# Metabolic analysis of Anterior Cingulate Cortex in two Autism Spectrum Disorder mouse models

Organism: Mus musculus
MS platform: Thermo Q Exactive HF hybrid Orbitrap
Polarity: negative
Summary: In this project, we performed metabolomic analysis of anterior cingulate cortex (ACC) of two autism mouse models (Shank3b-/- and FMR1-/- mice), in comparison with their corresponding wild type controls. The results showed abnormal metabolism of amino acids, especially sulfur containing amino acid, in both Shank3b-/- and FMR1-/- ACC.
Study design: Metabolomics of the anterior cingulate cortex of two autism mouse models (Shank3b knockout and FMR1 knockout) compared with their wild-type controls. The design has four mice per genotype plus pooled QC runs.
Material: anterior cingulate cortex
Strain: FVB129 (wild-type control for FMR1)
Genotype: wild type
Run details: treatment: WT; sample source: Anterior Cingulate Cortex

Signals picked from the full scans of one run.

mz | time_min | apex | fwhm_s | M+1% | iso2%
906.5893 | 16.72 | 9.7e4 | 8 | 58 | -
365.3431 | 16.72 | 9.3e4 | 16 | - | -
916.4740 | 16.74 | 1.2e5 | 10 | 99 | -
868.6885 | 16.74 | 1.1e5 | 10 | 53 | -
305.1801 | 16.75 | 8.7e4 | 7 | - | -
856.5734 | 16.76 | 2.8e5 | 8 | 56 | 18
917.4779 | 16.76 | 7.5e4 | 13 | - | -
826.5632 | 16.76 | 1.5e5 | 8 | - | -
804.5203 | 16.76 | 7.8e4 | 15 | - | -
885.5526 | 16.79 | 7.7e4 | 10 | - | -
827.5660 | 16.79 | 7.4e4 | 7 | - | -
922.5822 | 16.81 | 8.8e4 | 9 | 62 | -
262.0317 | 16.83 | 1.9e5 | 5 | - | -
261.9588 | 16.83 | 8.6e4 | 3 | - | -
217.9760 | 16.84 | 1.0e5 | 5 | - | -
236.0426 | 16.88 | 1.1e5 | 4 | - | -
262.1192 | 16.88 | 9.0e4 | 4 | - | -
219.0898 | 16.88 | 8.1e4 | 4 | - | -
263.0480 | 16.89 | 9.0e4 | 4 | - | -
219.0186 | 16.90 | 8.7e4 | 2 | - | -
263.0452 | 16.91 | 1.0e5 | 4 | - | -
261.1218 | 16.91 | 8.4e4 | 5 | - | -
306.1411 | 16.93 | 7.4e4 | 7 | - | -
263.0291 | 16.94 | 2.8e5 | 7 | - | -
262.1154 | 16.94 | 1.8e5 | 3 | - | -
263.1120 | 16.94 | 1.4e5 | 3 | - | -
262.1116 | 16.95 | 1.4e5 | 4 | - | -
262.9548 | 16.95 | 1.1e5 | 3 | - | -
260.9630 | 16.95 | 9.1e4 | 3 | - | -
219.0234 | 16.98 | 2.0e5 | 7 | - | -
